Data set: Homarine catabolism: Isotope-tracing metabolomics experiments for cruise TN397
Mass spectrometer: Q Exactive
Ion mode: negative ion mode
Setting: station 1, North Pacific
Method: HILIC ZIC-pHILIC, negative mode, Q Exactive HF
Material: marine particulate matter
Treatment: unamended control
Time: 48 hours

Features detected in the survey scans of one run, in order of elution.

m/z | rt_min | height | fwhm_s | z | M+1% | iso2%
140.0457 | 1.79 | 7.1e4 | 12 | - | - | -
170.9961 | 1.79 | 5.2e4 | 6 | - | - | -
76.9869 | 1.80 | 5.0e5 | 14 | - | - | -
179.0345 | 1.80 | 2.1e5 | 6 | - | - | -
119.0241 | 1.80 | 1.8e5 | 10 | - | - | -
202.0731 | 1.80 | 1.8e5 | 9 | - | - | -
200.0939 | 1.80 | 1.3e5 | 15 | - | - | -
164.0824 | 1.80 | 1.3e5 | 22 | - | - | -
122.0715 | 1.80 | 1.2e5 | 8 | - | - | -
151.0393 | 1.80 | 1.2e5 | 17 | - | - | -
146.0464 | 1.80 | 1.1e5 | 18 | - | - | -
151.0618 | 1.80 | 1.1e5 | 37 | - | - | -
139.0505 | 1.80 | 8.6e4 | 32 | - | - | -
199.0734 | 1.80 | 8.0e4 | 7 | - | - | -
174.0667 | 1.80 | 7.4e4 | 8 | - | - | -
119.0353 | 1.80 | 7.1e4 | 9 | - | - | -
125.0712 | 1.80 | 6.4e4 | 13 | - | - | -
146.0545 | 1.80 | 6.0e4 | 7 | - | - | -
143.0704 | 1.80 | 5.5e4 | 6 | - | - | -
147.0305 | 1.82 | 7.2e4 | 16 | - | - | -
187.1337 | 1.82 | 6.1e4 | 7 | - | - | -
164.0459 | 1.83 | 7.6e4 | 16 | - | - | -
123.0190 | 1.83 | 7.1e4 | 12 | - | - | -
96.7128 | 1.83 | 5.3e4 | 13 | - | - | -
112.0142 | 1.83 | 5.2e4 | 9 | - | - | -
255.0877 | 1.85 | 3.6e5 | 7 | - | - | -
61.0271 | 1.85 | 1.3e5 | 88 | - | - | -
154.0866 | 1.85 | 1.3e5 | 43 | - | - | -
124.0023 | 1.85 | 4.4e4 | 7 | - | - | -
199.0068 | 1.86 | 1.4e5 | 5 | - | - | -
160.0837 | 1.86 | 9.9e4 | 7 | - | - | -
224.9848 | 1.88 | 2.6e5 | 5 | - | - | -
129.0548 | 1.88 | 2.4e5 | 6 | - | - | -
117.0194 | 1.88 | 1.7e5 | 4 | - | - | -
213.0888 | 1.88 | 1.4e5 | 33 | - | - | -
93.0277 | 1.88 | 9.2e4 | 21 | - | - | -
134.0589 | 1.88 | 7.1e4 | 14 | - | - | -
82.9599 | 1.88 | 5.6e4 | 13 | - | - | -
137.0236 | 1.89 | 2.9e5 | 6 | - | - | -
107.0492 | 1.89 | 8.5e4 | 16 | - | - | -
101.0346 | 1.89 | 6.7e4 | 30 | - | - | -
155.0355 | 1.91 | 9.2e4 | 8 | - | - | -
183.1021 | 1.91 | 7.8e4 | 6 | - | - | -
226.9898 | 1.91 | 5.9e4 | 11 | - | - | -
180.0331 | 1.92 | 9.1e4 | 5 | - | - | -
169.0865 | 1.92 | 8.6e4 | 7 | - | - | -
94.0369 | 1.92 | 6.7e4 | 8 | - | - | -
163.0394 | 1.94 | 1.9e5 | 8 | - | - | -
305.1248 | 1.94 | 1.1e5 | 8 | - | - | -
165.0186 | 1.94 | 9.1e4 | 9 | - | - | -
228.0698 | 1.94 | 6.2e4 | 5 | - | - | -
96.9091 | 1.95 | 1.6e5 | 6 | - | - | -
166.9568 | 1.95 | 6.4e4 | 26 | - | - | -
171.0116 | 1.97 | 3.4e5 | 5 | - | - | -
138.0188 | 1.97 | 1.6e5 | 14 | - | - | -
97.0089 | 1.97 | 1.6e5 | 5 | - | - | -
159.1019 | 1.97 | 7.3e4 | 6 | - | - | -
117.9277 | 1.97 | 7.1e4 | 8 | - | - | -
241.0721 | 1.97 | 5.8e4 | 14 | - | - | -
158.0465 | 2.00 | 1.2e5 | 39 | - | - | -
160.0509 | 2.00 | 1.2e5 | 18 | - | - | -
158.0716 | 2.00 | 1.1e5 | 21 | - | - | -
216.0890 | 2.00 | 9.9e4 | 65 | - | - | -
191.0933 | 2.00 | 9.6e4 | 30 | - | - | -
213.0892 | 2.00 | 9.4e4 | 11 | - | - | -
131.0705 | 2.01 | 3.8e5 | 6 | - | - | -
140.0457 | 2.01 | 8.1e4 | 9 | - | - | -
174.0667 | 2.01 | 6.9e4 | 8 | - | - | -
170.9962 | 2.01 | 6.6e4 | 21 | - | - | -
239.1059 | 2.01 | 6.3e4 | 32 | - | - | -
219.0523 | 2.01 | 4.8e4 | 5 | - | - | -
115.0291 | 2.04 | 8.5e4 | 30 | - | - | -
214.0786 | 2.04 | 7.1e4 | 21 | - | - | -
99.0553 | 2.04 | 6.4e4 | 5 | - | - | -
179.0934 | 2.04 | 5.9e4 | 5 | - | - | -
141.0186 | 2.06 | 9.3e4 | 9 | - | - | -
173.1178 | 2.06 | 9.1e4 | 6 | - | - | -
61.0361 | 2.06 | 9.0e4 | 19 | - | - | -
157.0863 | 2.07 | 1.3e5 | 31 | - | - | -
208.1103 | 2.07 | 1.1e5 | 12 | - | - | -
142.0402 | 2.07 | 9.0e4 | 25 | - | - | -
176.0823 | 2.07 | 8.9e4 | 9 | - | - | -
72.9920 | 2.07 | 7.5e4 | 26 | - | - | -
150.0300 | 2.07 | 6.6e4 | 15 | - | - | -
107.0370 | 2.09 | 1.4e5 | 25 | - | - | -
133.0591 | 2.09 | 1.0e5 | 27 | - | - | -
203.0932 | 2.09 | 7.2e4 | 18 | - | - | -
91.0390 | 2.09 | 6.0e4 | 11 | - | - | -
111.0554 | 2.10 | 4.9e5 | 43 | - | - | -
245.1033 | 2.10 | 1.6e5 | 11 | - | - | -
185.0826 | 2.10 | 1.3e5 | 23 | - | - | -
112.0506 | 2.10 | 1.1e5 | 9 | - | - | -
80.0243 | 2.10 | 9.6e4 | 17 | - | - | -
169.0507 | 2.10 | 6.5e4 | 25 | - | - | -
126.0300 | 2.10 | 5.5e4 | 20 | - | - | -
149.0543 | 2.10 | 4.6e4 | 8 | - | - | -
193.1079 | 2.12 | 2.0e5 | 7 | - | - | -
94.0036 | 2.12 | 1.0e5 | 21 | - | - | -
83.0433 | 2.12 | 7.5e4 | 13 | - | - | -
187.0732 | 2.12 | 6.3e4 | 5 | - | - | -
96.0193 | 2.12 | 6.3e4 | 8 | - | - | -
137.0711 | 2.12 | 5.9e4 | 12 | - | - | -
176.0571 | 2.12 | 5.4e4 | 8 | - | - | -
112.0141 | 2.12 | 5.4e4 | 11 | - | - | -
61.0044 | 2.13 | 1.3e5 | 6 | - | - | -
105.0546 | 2.13 | 7.4e4 | 6 | - | - | -
115.0391 | 2.15 | 1.8e5 | 6 | - | - | -
161.0826 | 2.15 | 1.6e5 | 32 | - | - | -
174.0781 | 2.15 | 1.6e5 | 25 | - | - | -
68.0243 | 2.15 | 9.0e4 | 6 | - | - | -
196.0625 | 2.15 | 8.0e4 | 9 | - | - | -
210.0785 | 2.15 | 7.8e4 | 25 | - | - | -
146.0545 | 2.15 | 7.2e4 | 17 | - | - | -
112.0394 | 2.15 | 6.5e4 | 27 | - | - | -
138.0300 | 2.16 | 1.2e5 | 16 | - | - | -
134.0589 | 2.16 | 8.7e4 | 10 | - | - | -
93.0447 | 2.16 | 6.7e4 | 26 | - | - | -
175.0019 | 2.16 | 6.5e4 | 5 | - | - | -
211.0734 | 2.16 | 5.2e4 | 18 | - | - | -
149.0236 | 2.18 | 5.5e4 | 6 | - | - | -
116.9334 | 2.18 | 3.8e4 | 5 | - | - | -
61.0364 | 2.20 | 9.9e4 | 8 | - | - | -
85.0396 | 2.20 | 9.6e4 | 52 | - | - | -
87.0189 | 2.20 | 7.0e4 | 50 | - | - | -
188.0574 | 2.20 | 7.0e4 | 24 | - | - | -
78.9178 | 2.20 | 4.6e4 | 7 | - | - | -
162.9023 | 2.21 | 1.5e5 | 6 | - | - | -
183.0670 | 2.21 | 9.5e4 | 25 | - | - | -
283.1190 | 2.21 | 7.5e4 | 6 | - | - | -
230.1046 | 2.21 | 6.6e4 | 11 | - | - | -
336.3276 | 2.21 | 5.8e4 | 29 | - | - | -
132.0194 | 2.21 | 5.3e4 | 12 | - | - | -
237.1245 | 2.23 | 4.2e5 | 52 | - | - | -
74.9896 | 2.23 | 3.8e5 | 5 | - | - | -
92.0206 | 2.23 | 3.7e5 | 4 | - | - | -
93.0179 | 2.23 | 2.8e5 | 5 | - | - | -
201.0772 | 2.23 | 1.2e5 | 17 | - | - | -
214.0805 | 2.23 | 9.9e4 | 28 | - | - | -
164.8993 | 2.23 | 9.5e4 | 6 | - | - | -
80.9157 | 2.23 | 7.0e4 | 58 | - | - | -
235.1213 | 2.24 | 7.5e4 | 35 | - | - | -
174.0667 | 2.24 | 7.4e4 | 8 | - | - | -
199.0611 | 2.26 | 2.2e5 | 10 | - | - | -
293.1765 | 2.26 | 7.2e4 | 5 | - | - | -
187.0609 | 2.27 | 4.0e5 | 5 | - | - | -
173.0453 | 2.27 | 2.7e5 | 5 | - | - | -
159.1020 | 2.27 | 1.7e5 | 4 | - | - | -
143.0705 | 2.27 | 1.6e5 | 8 | - | - | -
314.0852 | 2.27 | 1.5e5 | 4 | - | - | -
111.0441 | 2.27 | 8.2e4 | 10 | - | - | -
72.9920 | 2.27 | 4.9e4 | 8 | - | - | -
122.0350 | 2.29 | 3.9e5 | 10 | - | - | -
117.0547 | 2.29 | 3.8e5 | 3 | - | - | -
129.0548 | 2.29 | 3.6e5 | 6 | - | - | -
208.1102 | 2.29 | 3.1e5 | 5 | - | - | -
111.0078 | 2.29 | 2.3e5 | 4 | - | - | -
117.0192 | 2.29 | 1.1e5 | 17 | - | - | -
99.0441 | 2.29 | 1.1e5 | 5 | - | - | -
113.0234 | 2.29 | 8.3e4 | 6 | - | - | -
145.0863 | 2.29 | 7.4e4 | 4 | - | - | -
207.1026 | 2.29 | 6.4e4 | 9 | - | - | -
96.0444 | 2.29 | 4.9e4 | 25 | - | - | -
85.0284 | 2.30 | 4.6e5 | 27 | - | - | -
357.0622 | 2.30 | 3.6e5 | 4 | - | - | -
96.9086 | 2.30 | 2.3e5 | 8 | - | - | -
99.0077 | 2.30 | 2.1e5 | 8 | - | - | -
186.1132 | 2.30 | 2.0e5 | 4 | - | - | -
61.0271 | 2.30 | 1.2e5 | 15 | - | - | -
227.0566 | 2.30 | 5.5e4 | 6 | - | - | -
308.0484 | 2.32 | 1.6e5 | 29 | - | - | -
61.0360 | 2.32 | 1.1e5 | 21 | - | - | -
140.0457 | 2.32 | 7.3e4 | 8 | - | - | -
97.2063 | 2.32 | 7.0e4 | 6 | - | - | -
196.9230 | 2.33 | 2.7e5 | 11 | - | - | -
74.9927 | 2.33 | 2.1e5 | 18 | - | - | -
97.0087 | 2.33 | 1.2e5 | 14 | - | - | -
84.0444 | 2.33 | 7.0e4 | 17 | - | - | -
314.8771 | 2.33 | 6.8e4 | 12 | - | - | -
61.9982 | 2.35 | 1.5e5 | 94 | - | - | -
174.9369 | 2.35 | 1.0e5 | 31 | - | - | -
96.7127 | 2.35 | 6.9e4 | 7 | - | - | -
289.0933 | 2.36 | 1.7e5 | 8 | - | - | -
152.9856 | 2.36 | 9.0e4 | 11 | - | - | -
216.8968 | 2.36 | 8.5e4 | 9 | - | - | -
169.0977 | 2.38 | 1.9e5 | 27 | - | - | -
96.9413 | 2.38 | 1.1e5 | 34 | - | - | -
136.9517 | 2.38 | 6.5e4 | 18 | - | - | -
90.9702 | 2.40 | 9.8e4 | 27 | - | - | -
196.8848 | 2.40 | 6.8e4 | 8 | - | - | -
122.0349 | 2.43 | 4.3e5 | 5 | - | - | -
199.0735 | 2.43 | 6.6e4 | 11 | - | - | -
88.9870 | 2.44 | 1.1e5 | 17 | - | - | -
117.0911 | 2.44 | 6.9e4 | 44 | - | - | -
124.0098 | 2.44 | 5.2e4 | 7 | - | - | -
147.0304 | 2.46 | 7.0e4 | 8 | - | - | -
123.9647 | 2.46 | 4.3e4 | 13 | - | - | -
94.0036 | 2.47 | 2.0e5 | 8 | - | - | -
117.0195 | 2.47 | 1.1e5 | 27 | - | - | -
100.0030 | 2.47 | 1.1e5 | 15 | - | - | -
112.0394 | 2.47 | 8.6e4 | 24 | - | - | -
